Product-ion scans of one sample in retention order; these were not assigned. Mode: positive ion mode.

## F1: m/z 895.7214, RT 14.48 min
    200.952,"7"
    226.952,"4"
    783.688,"9"
    784.691,"19"
    785.696,"12"
    786.688,"6"
    788.634,"4"
    895.719,"100"

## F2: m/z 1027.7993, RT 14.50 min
    158.966,"4"
    200.954,"5"
    226.952,"4"
    297.296,"5"
    381.390,"4"
    601.489,"5"
    615.497,"5"
    1022.869,"5"
    1025.801,"51"
    1027.799,"100"

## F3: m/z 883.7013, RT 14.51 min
    200.955,"2"
    226.952,"3"
    410.889,"1"
    771.673,"1"
    772.667,"1"
    773.664,"1"
    783.693,"2"
    881.705,"35"
    883.702,"100"

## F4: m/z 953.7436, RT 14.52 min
    158.964,"2"
    179.003,"2"
    200.954,"2"
    226.952,"2"
    263.094,"1"
    277.146,"1"
    297.297,"2"
    311.314,"2"
    445.332,"1"
    529.428,"2"
    530.426,"2"
    602.488,"1"
    949.824,"2"
    953.745,"100"

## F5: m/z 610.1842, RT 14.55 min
    147.068,"16"
    221.085,"50"
    222.086,"9"
    266.999,"58"
    268.000,"10"
    281.051,"40"
    282.052,"13"
    285.009,"9"
    326.966,"8"
    355.070,"100"
    356.071,"27"
    357.068,"15"
    400.984,"18"
    415.037,"9"

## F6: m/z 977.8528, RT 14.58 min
    179.002,"3"
    200.952,"2"
    226.952,"3"
    937.862,"4"
    938.867,"7"
    939.868,"2"
    977.853,"100"

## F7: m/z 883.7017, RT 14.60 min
    158.965,"1"
    200.954,"1"
    226.951,"2"
    478.881,"1"
    771.672,"2"
    772.674,"1"
    773.686,"2"
    783.689,"3"
    881.705,"41"
    883.702,"100"

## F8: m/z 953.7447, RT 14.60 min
    158.965,"2"
    179.004,"2"
    200.953,"2"
    226.952,"1"
    263.095,"1"
    277.145,"1"
    297.298,"3"
    311.314,"2"
    315.306,"2"
    431.282,"2"
    529.428,"3"
    530.430,"1"
    950.821,"1"
    953.745,"100"

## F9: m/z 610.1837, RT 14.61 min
    147.068,"22"
    200.953,"15"
    221.085,"74"
    222.086,"11"
    267.000,"70"
    268.001,"20"
    281.051,"47"
    282.052,"11"
    285.010,"10"
    355.070,"100"
    356.071,"38"
    357.068,"23"
    400.984,"20"
    415.035,"12"

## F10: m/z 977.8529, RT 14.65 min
    200.954,"3"
    572.869,"3"
    937.858,"2"
    938.866,"3"
    940.861,"2"
    977.852,"100"

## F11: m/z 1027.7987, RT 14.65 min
    158.966,"4"
    200.950,"7"
    226.951,"7"
    297.301,"5"
    311.313,"4"
    381.392,"5"
    615.502,"6"
    884.702,"4"
    1025.803,"57"
    1027.799,"100"

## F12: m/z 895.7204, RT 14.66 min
    158.966,"7"
    200.953,"9"
    226.953,"9"
    488.890,"5"
    783.689,"27"
    784.691,"20"
    785.691,"8"
    786.698,"4"
    895.721,"100"

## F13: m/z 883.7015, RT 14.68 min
    158.966,"2"
    183.013,"1"
    226.953,"1"
    519.389,"1"
    520.394,"1"
    531.425,"1"
    783.693,"3"
    881.705,"36"
    883.702,"100"

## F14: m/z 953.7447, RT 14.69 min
    179.003,"1"
    226.951,"2"
    253.020,"1"
    263.097,"2"
    267.034,"2"
    297.297,"3"
    298.302,"2"
    311.313,"2"
    431.280,"1"
    445.330,"1"
    529.429,"3"
    530.429,"2"
    697.617,"1"
    953.745,"100"

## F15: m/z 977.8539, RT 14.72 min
    158.966,"2"
    179.005,"3"
    200.952,"3"
    418.271,"2"
    937.859,"3"
    938.862,"4"
    939.862,"5"
    975.843,"2"
    977.853,"100"

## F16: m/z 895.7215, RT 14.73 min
    200.954,"9"
    226.952,"7"
    783.688,"20"
    784.689,"14"
    785.691,"14"
    786.695,"4"
    895.721,"100"

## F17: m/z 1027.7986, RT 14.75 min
    200.953,"4"
    226.951,"7"
    297.299,"5"
    615.503,"3"
    1022.849,"4"
    1025.802,"42"
    1027.799,"100"

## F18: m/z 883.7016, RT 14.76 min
    158.965,"1"
    200.954,"2"
    226.954,"2"
    267.112,"2"
    446.334,"1"
    519.387,"2"
    520.386,"2"
    548.443,"1"
    771.675,"2"
    881.704,"39"
    883.702,"100"

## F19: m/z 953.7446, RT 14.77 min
    179.002,"1"
    193.053,"2"
    200.953,"2"
    226.953,"1"
    277.146,"1"
    297.297,"4"
    311.313,"2"
    312.316,"1"
    529.428,"2"
    697.609,"2"
    949.821,"2"
    951.722,"1"
    951.877,"2"
    953.744,"100"

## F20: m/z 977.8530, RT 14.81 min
    158.967,"2"
    179.003,"2"
    200.954,"2"
    226.953,"3"
    937.862,"2"
    938.865,"3"
    939.865,"3"
    940.864,"1"
    975.822,"1"
    977.854,"100"

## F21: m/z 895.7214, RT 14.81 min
    200.954,"5"
    226.951,"10"
    352.915,"5"
    783.691,"20"
    784.693,"17"
    785.692,"14"
    786.693,"12"
    787.691,"5"
    895.722,"100"

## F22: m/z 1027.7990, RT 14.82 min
    200.953,"5"
    226.951,"7"
    297.296,"4"
    417.267,"4"
    1025.801,"55"
    1027.800,"100"

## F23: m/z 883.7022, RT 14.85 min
    158.966,"1"
    200.954,"2"
    529.430,"1"
    530.428,"2"
    772.676,"1"
    783.689,"2"
    881.704,"36"
    883.701,"100"

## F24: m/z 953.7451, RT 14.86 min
    179.001,"3"
    193.054,"1"
    226.953,"2"
    297.298,"4"
    298.301,"1"
    311.314,"2"
    381.389,"2"
    446.336,"1"
    478.881,"1"
    529.430,"2"
    530.433,"2"
    531.430,"1"
    951.720,"1"
    953.745,"100"

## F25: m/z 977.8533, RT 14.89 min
    158.966,"2"
    179.001,"2"
    226.951,"1"
    572.870,"2"
    937.863,"2"
    938.864,"2"
    939.863,"3"
    940.862,"2"
    972.791,"2"
    977.853,"100"

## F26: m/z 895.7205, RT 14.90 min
    200.953,"5"
    226.951,"4"
    394.905,"4"
    783.688,"14"
    784.693,"20"
    785.691,"10"
    786.690,"6"
    787.633,"6"
    895.720,"100"

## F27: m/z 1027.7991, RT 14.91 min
    226.952,"12"
    297.297,"4"
    311.313,"4"
    382.396,"4"
    602.492,"5"
    1022.859,"5"
    1023.861,"5"
    1025.802,"67"
    1027.799,"100"

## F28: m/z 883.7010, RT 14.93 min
    158.967,"1"
    200.953,"2"
    226.955,"2"
    771.668,"1"
    772.677,"1"
    783.690,"2"
    881.704,"36"
    881.830,"1"
    883.702,"100"

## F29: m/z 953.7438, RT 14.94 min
    179.002,"3"
    193.055,"1"
    277.149,"2"
    297.297,"5"
    298.300,"2"
    311.311,"2"
    329.323,"2"
    445.339,"2"
    529.428,"2"
    530.433,"2"
    531.432,"1"
    697.614,"2"
    699.617,"2"
    953.744,"100"

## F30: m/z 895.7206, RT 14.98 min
    200.952,"6"
    216.941,"4"
    226.952,"9"
    783.687,"17"
    784.692,"19"
    785.691,"10"
    786.693,"11"
    895.720,"100"

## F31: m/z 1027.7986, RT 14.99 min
    200.952,"5"
    226.951,"8"
    1025.801,"49"
    1027.798,"100"

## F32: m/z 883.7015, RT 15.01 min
    158.965,"1"
    193.056,"1"
    200.952,"2"
    226.953,"1"
    529.425,"1"
    771.676,"2"
    772.670,"1"
    783.692,"2"
    881.705,"35"
    883.701,"100"

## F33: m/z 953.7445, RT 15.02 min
    179.003,"2"
    193.053,"1"
    200.954,"2"
    226.954,"2"
    277.146,"1"
    297.297,"4"
    298.302,"2"
    311.314,"2"
    312.316,"2"
    445.336,"1"
    529.427,"2"
    531.428,"1"
    951.831,"1"
    953.744,"100"

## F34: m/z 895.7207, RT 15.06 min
    158.967,"7"
    200.953,"8"
    226.951,"7"
    783.687,"20"
    784.690,"28"
    785.690,"16"
    786.698,"6"
    895.722,"100"

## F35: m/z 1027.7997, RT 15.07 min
    200.952,"4"
    226.951,"9"
    249.079,"7"
    770.679,"4"
    1025.802,"64"
    1027.800,"100"

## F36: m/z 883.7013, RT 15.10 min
    158.966,"1"
    200.954,"1"
    226.951,"2"
    435.289,"1"
    546.872,"1"
    783.692,"2"
    881.704,"39"
    883.702,"100"

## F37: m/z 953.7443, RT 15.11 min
    179.003,"2"
    226.952,"1"
    267.037,"1"
    277.148,"1"
    297.298,"4"
    298.299,"2"
    311.313,"2"
    315.308,"1"
    329.323,"1"
    445.337,"2"
    519.316,"1"
    529.431,"2"
    950.822,"1"
    953.745,"100"

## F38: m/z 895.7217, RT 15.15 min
    179.002,"4"
    200.953,"6"
    226.952,"5"
    420.903,"4"
    783.689,"18"
    784.690,"26"
    785.697,"10"
    895.721,"100"

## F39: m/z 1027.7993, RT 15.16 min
    200.952,"5"
    226.951,"11"
    249.079,"5"
    297.297,"4"
    334.174,"5"
    1022.863,"5"
    1025.802,"76"
    1027.800,"100"

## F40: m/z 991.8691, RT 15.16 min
    200.956,"7"
    226.951,"11"
    987.238,"5"
    989.221,"4"
    991.869,"100"

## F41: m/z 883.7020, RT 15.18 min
    158.966,"1"
    200.953,"2"
    226.953,"2"
    410.890,"1"
    520.393,"2"
    771.666,"2"
    772.675,"2"
    783.687,"2"
    881.704,"39"
    881.845,"1"
    883.702,"100"

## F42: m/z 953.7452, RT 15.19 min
    179.003,"3"
    193.053,"2"
    200.954,"3"
    226.954,"2"
    297.298,"4"
    311.314,"3"
    445.336,"2"
    446.340,"1"
    478.888,"1"
    529.428,"2"
    716.627,"1"
    950.827,"2"
    951.871,"1"
    953.744,"100"

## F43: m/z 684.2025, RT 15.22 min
    147.068,"13"
    207.033,"29"
    221.085,"29"
    266.999,"19"
    281.051,"19"
    341.018,"100"
    342.019,"29"
    343.016,"17"
    355.070,"39"
    356.071,"11"
    357.068,"7"
    359.028,"9"
    400.984,"12"
    429.089,"24"

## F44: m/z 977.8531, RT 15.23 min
    207.034,"4"
    221.086,"6"
    226.951,"3"
    281.051,"11"
    282.053,"4"
    341.017,"7"
    355.068,"8"
    356.069,"3"
    415.036,"3"
    429.087,"7"
    938.867,"3"
    939.866,"3"
    940.861,"3"
    977.853,"100"

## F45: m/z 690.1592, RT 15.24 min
    207.034,"7"
    216.942,"8"
    221.085,"12"
    267.000,"6"
    281.054,"6"
    341.017,"21"
    342.018,"16"
    343.016,"20"
    344.016,"7"
    355.069,"5"
    357.066,"9"
    430.088,"5"
    431.087,"6"
    690.158,"100"

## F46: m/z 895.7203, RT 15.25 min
    158.965,"11"
    200.954,"11"
    226.951,"7"
    227.158,"4"
    783.687,"13"
    784.693,"16"
    785.689,"7"
    786.687,"6"
    895.721,"100"

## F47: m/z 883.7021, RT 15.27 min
    179.001,"1"
    183.013,"1"
    200.953,"1"
    226.952,"1"
    436.298,"1"
    519.385,"1"
    529.428,"1"
    771.676,"2"
    772.671,"2"
    881.706,"34"
    883.701,"100"

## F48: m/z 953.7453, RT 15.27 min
    179.003,"2"
    200.953,"2"
    226.952,"2"
    297.297,"2"
    311.312,"2"
    315.307,"1"
    316.310,"1"
    381.388,"1"
    382.396,"1"
    445.333,"1"
    519.391,"1"
    529.429,"3"
    530.434,"2"
    953.745,"100"

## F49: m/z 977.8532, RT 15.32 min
    147.068,"6"
    207.034,"9"
    221.086,"22"
    222.088,"6"
    281.052,"36"
    282.053,"8"
    341.017,"19"
    342.019,"6"
    355.069,"21"
    356.070,"7"
    415.036,"10"
    416.039,"6"
    429.089,"10"
    977.854,"100"

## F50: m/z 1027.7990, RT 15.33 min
    158.967,"4"
    200.954,"5"
    226.952,"12"
    783.688,"5"
    1025.802,"67"
    1027.801,"100"

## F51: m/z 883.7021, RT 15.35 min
    200.954,"3"
    226.954,"1"
    771.670,"2"
    772.668,"1"
    783.694,"1"
    881.707,"36"
    883.701,"100"

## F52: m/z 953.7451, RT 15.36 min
    158.968,"1"
    179.004,"2"
    193.054,"1"
    200.956,"1"
    226.951,"1"
    263.094,"1"
    267.036,"1"
    297.297,"3"
    311.311,"3"
    381.393,"1"
    432.280,"1"
    529.428,"2"
    530.428,"2"
    953.746,"100"

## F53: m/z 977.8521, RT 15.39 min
    147.067,"9"
    207.034,"10"
    221.086,"25"
    281.051,"37"
    282.052,"6"
    283.049,"6"
    295.103,"5"
    341.018,"26"
    355.070,"25"
    356.069,"10"
    415.036,"9"
    429.087,"14"
    938.863,"5"
    977.853,"100"

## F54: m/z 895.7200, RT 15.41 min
    148.956,"5"
    200.953,"10"
    226.950,"6"
    352.915,"4"
    420.903,"5"
    783.690,"17"
    784.690,"20"
    785.686,"7"
    895.720,"100"

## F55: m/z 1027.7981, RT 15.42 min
    200.953,"4"
    226.954,"10"
    381.390,"4"
    501.362,"4"
    1025.803,"56"
    1027.800,"100"

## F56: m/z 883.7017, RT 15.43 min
    200.953,"2"
    435.289,"1"
    478.881,"1"
    771.670,"3"
    772.671,"2"
    773.675,"1"
    783.687,"2"
    881.706,"45"
    883.702,"100"

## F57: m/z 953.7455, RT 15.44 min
    179.002,"1"
    193.054,"1"
    226.953,"2"
    297.298,"3"
    298.300,"2"
    311.313,"2"
    381.393,"1"
    432.285,"1"
    529.423,"2"
    530.430,"1"
    717.626,"1"
    949.820,"2"
    951.874,"2"
    953.745,"100"

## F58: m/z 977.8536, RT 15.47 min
    147.068,"6"
    207.034,"9"
    221.085,"23"
    281.051,"38"
    282.052,"7"
    341.017,"19"
    342.019,"7"
    355.069,"22"
    356.070,"7"
    415.036,"9"
    429.088,"12"
    430.090,"5"
    938.864,"5"
    977.853,"100"

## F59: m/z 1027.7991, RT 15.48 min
    200.953,"6"
    226.953,"9"
    249.079,"4"
    297.296,"4"
    770.672,"4"
    1022.864,"4"
    1024.870,"6"
    1025.803,"50"
    1027.799,"100"

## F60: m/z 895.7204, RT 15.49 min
    158.965,"7"
    200.954,"6"
    352.917,"4"
    783.689,"15"
    784.691,"16"
    785.690,"12"
    786.691,"5"
    895.721,"100"

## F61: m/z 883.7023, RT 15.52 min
    226.952,"1"
    519.391,"1"
    520.390,"1"
    771.673,"1"
    772.672,"1"
    773.675,"2"
    783.687,"2"
    881.705,"40"
    883.702,"100"

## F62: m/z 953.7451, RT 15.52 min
    179.004,"2"
    193.054,"2"
    200.954,"2"
    263.096,"1"
    297.298,"2"
    298.300,"2"
    311.314,"2"
    381.391,"1"
    431.283,"2"
    529.428,"2"
    530.430,"1"
    531.428,"1"
    698.619,"2"
    953.745,"100"

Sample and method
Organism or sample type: Streptomyces
MS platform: Bruker maXis ESI Quadrupole TOF
Medium: YPM agar
Extract: methanol, solid phase extraction
Material: agar culture extract
MassIVE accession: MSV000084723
